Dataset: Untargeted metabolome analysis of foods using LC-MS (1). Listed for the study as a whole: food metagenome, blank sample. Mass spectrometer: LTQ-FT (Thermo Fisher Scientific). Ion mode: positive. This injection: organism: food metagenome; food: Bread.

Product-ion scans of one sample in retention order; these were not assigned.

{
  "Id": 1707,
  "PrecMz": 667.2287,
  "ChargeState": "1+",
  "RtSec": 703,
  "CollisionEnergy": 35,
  "peaks": [[324.9570, 100], [648.7278, 89], [486.7499, 78], [517.3459, 16], [451.0494, 9], [612.9825, 7], [431.3657, 5], [306.8694, 4], [384.8587, 4]]
}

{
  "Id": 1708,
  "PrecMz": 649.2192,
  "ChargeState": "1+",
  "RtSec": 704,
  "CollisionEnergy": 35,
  "peaks": [[325.0077, 100], [487.0910, 34]]
}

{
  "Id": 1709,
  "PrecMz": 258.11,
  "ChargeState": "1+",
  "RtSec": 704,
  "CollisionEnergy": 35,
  "peaks": [[103.9367, 100]]
}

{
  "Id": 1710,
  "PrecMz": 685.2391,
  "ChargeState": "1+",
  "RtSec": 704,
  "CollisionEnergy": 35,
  "peaks": [[424.9165, 100], [325.3019, 64], [669.2032, 19], [650.9766, 17], [664.5586, 17], [525.1199, 10]]
}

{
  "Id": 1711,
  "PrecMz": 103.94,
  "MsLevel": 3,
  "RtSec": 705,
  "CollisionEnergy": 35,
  "peaks": [[60.0641, 100]]
}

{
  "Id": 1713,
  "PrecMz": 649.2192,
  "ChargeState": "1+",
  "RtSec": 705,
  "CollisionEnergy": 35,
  "peaks": [[486.8378, 100], [324.1651, 90], [631.3624, 49]]
}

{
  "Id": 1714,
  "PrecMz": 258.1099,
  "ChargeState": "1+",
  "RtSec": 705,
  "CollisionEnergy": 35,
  "peaks": [[104.0625, 100]]
}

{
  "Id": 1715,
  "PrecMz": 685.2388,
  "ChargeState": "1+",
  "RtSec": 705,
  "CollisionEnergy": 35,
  "peaks": [[516.2205, 100], [650.8043, 79], [668.7458, 66], [526.0469, 38], [560.5905, 26], [606.2562, 26], [229.9637, 19], [525.2750, 19], [363.0774, 7]]
}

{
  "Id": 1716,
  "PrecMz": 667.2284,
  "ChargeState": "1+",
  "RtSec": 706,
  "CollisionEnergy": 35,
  "peaks": [[650.6743, 100], [486.8868, 88], [447.2325, 73], [664.5432, 55], [369.0793, 54], [509.3328, 54], [531.7048, 54], [581.2253, 46], [572.8569, 37]]
}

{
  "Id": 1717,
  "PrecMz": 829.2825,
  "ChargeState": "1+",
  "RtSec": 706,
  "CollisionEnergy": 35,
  "peaks": [[667.0701, 100], [811.2802, 73], [641.9689, 55], [486.8392, 52], [695.5441, 44], [547.1673, 41]]
}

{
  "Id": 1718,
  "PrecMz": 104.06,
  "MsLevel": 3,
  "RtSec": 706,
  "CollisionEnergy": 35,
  "peaks": [[59.9463, 100]]
}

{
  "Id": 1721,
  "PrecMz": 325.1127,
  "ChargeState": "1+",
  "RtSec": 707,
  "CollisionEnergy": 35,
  "peaks": [[268.1429, 100], [288.9447, 91], [162.8897, 77], [271.0081, 56], [269.1995, 21], [288.1579, 16], [258.7514, 12], [252.9734, 10], [306.9310, 10], [126.9646, 9], [212.1742, 4], [246.9024, 3]]
}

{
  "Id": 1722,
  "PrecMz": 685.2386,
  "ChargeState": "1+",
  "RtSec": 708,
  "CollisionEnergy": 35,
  "peaks": [[525.2812, 100], [455.0313, 78], [668.7997, 59], [486.4360, 38], [488.4392, 20], [326.9939, 20], [651.0815, 15]]
}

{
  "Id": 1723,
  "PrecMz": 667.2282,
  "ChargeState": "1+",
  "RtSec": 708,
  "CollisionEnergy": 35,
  "peaks": [[347.5397, 100], [484.7683, 93], [289.6072, 34], [326.0326, 12]]
}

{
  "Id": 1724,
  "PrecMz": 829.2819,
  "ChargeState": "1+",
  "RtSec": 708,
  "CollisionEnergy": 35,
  "peaks": [[609.0103, 100], [808.8419, 88], [574.1090, 80], [622.6032, 80], [521.4939, 72], [525.2823, 41], [669.6241, 24], [735.3633, 15]]
}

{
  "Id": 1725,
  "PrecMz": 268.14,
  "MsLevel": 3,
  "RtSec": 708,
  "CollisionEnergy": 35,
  "peaks": [[212.1277, 100], [252.0191, 4]]
}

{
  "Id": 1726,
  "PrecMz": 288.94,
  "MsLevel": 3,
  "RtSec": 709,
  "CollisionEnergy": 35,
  "peaks": [[253.0737, 100], [271.0237, 57], [223.1220, 54], [195.0033, 26], [126.9569, 9], [225.0892, 9], [98.6203, 9], [168.9612, 8], [165.1289, 8], [182.9257, 6], [210.9958, 5]]
}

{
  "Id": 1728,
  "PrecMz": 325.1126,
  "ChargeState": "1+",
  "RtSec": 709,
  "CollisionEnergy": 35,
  "peaks": [[289.0068, 100], [270.9747, 40], [162.9493, 38], [288.3512, 26], [268.2380, 19], [144.8372, 16], [258.7686, 13], [307.1932, 10], [253.0587, 9], [269.2807, 9], [126.9691, 4], [247.0592, 3]]
}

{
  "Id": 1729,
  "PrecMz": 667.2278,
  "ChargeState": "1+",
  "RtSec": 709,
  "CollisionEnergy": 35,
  "peaks": [[414.8714, 100], [343.3995, 40], [609.8069, 35], [420.8953, 21], [505.6537, 18]]
}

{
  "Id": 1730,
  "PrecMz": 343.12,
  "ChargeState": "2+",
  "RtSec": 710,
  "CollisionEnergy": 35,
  "peaks": [[325.0316, 100], [229.1922, 72], [271.1041, 50], [289.9517, 35], [307.1415, 34], [162.9449, 32], [282.9884, 24], [566.4645, 22], [246.2093, 19], [217.0945, 17], [139.0385, 17], [253.1705, 12], [314.4643, 12], [128.9518, 10], [326.0823, 8], [627.6127, 8], [153.0135, 7], [297.2865, 7], [652.7177, 6], [235.1491, 6]]
}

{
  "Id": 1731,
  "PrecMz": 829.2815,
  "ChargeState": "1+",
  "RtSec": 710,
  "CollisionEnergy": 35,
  "peaks": [[810.7540, 100], [674.5132, 70], [459.3563, 56], [612.7283, 40], [274.1646, 31], [485.7145, 22]]
}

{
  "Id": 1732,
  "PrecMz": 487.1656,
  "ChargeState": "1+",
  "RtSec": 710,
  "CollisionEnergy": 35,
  "peaks": [[325.0630, 100], [288.9402, 16], [162.8081, 10], [469.1227, 9], [270.9984, 8]]
}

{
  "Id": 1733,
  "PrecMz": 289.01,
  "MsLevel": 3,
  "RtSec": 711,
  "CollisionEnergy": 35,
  "peaks": [[270.9871, 100], [253.0427, 76], [126.9254, 25], [210.8412, 19], [144.9794, 16], [222.9594, 14], [154.9884, 12], [144.2454, 11], [138.9445, 10], [198.5150, 7], [162.8065, 6], [242.9306, 5], [181.1741, 4], [235.2609, 4], [190.9706, 3]]
}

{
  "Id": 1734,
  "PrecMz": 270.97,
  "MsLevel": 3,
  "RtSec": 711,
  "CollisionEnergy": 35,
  "peaks": [[241.1614, 100], [253.1537, 77], [126.9453, 24], [235.2386, 20], [243.1698, 20], [151.0855, 15], [210.8545, 11], [207.1195, 11], [175.0369, 11], [225.1579, 10], [99.0536, 10], [192.9085, 9], [199.0657, 8], [180.8221, 8], [129.1144, 7], [179.0173, 7], [168.6378, 6], [216.8981, 4], [191.0440, 4], [114.6118, 4], [96.9739, 3], [197.3746, 3], [149.1604, 3]]
}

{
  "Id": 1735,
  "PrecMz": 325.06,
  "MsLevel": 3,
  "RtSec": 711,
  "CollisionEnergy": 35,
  "peaks": [[271.0305, 100]]
}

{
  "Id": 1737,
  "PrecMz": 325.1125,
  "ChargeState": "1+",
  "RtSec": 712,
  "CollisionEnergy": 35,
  "peaks": [[288.8143, 100], [270.9570, 22], [162.8927, 13], [258.8873, 13], [306.9673, 7], [253.1058, 7], [144.8748, 6]]
}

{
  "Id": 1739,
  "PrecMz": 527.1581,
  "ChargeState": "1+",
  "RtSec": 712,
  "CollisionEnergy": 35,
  "peaks": [[365.1724, 100], [347.1971, 20], [467.2317, 8]]
}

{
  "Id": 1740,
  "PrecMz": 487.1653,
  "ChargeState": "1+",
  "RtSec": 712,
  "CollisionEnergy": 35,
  "peaks": [[324.9730, 100], [469.2422, 9], [271.0635, 8], [468.4301, 6], [403.1645, 4], [180.1753, 3], [451.4637, 3]]
}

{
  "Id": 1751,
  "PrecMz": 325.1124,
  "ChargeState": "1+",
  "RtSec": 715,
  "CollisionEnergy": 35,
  "peaks": [[289.9767, 100], [269.1296, 43], [272.1076, 23], [259.1873, 14], [308.0096, 12], [253.9500, 11], [259.9265, 10], [162.9467, 9], [271.2690, 9], [270.0530, 5], [268.1729, 3], [199.9884, 3]]
}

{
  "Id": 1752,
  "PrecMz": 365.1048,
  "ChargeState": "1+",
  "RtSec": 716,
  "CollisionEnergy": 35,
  "peaks": [[203.0025, 100], [347.2228, 29], [275.1995, 28], [185.0949, 20], [305.1240, 14]]
}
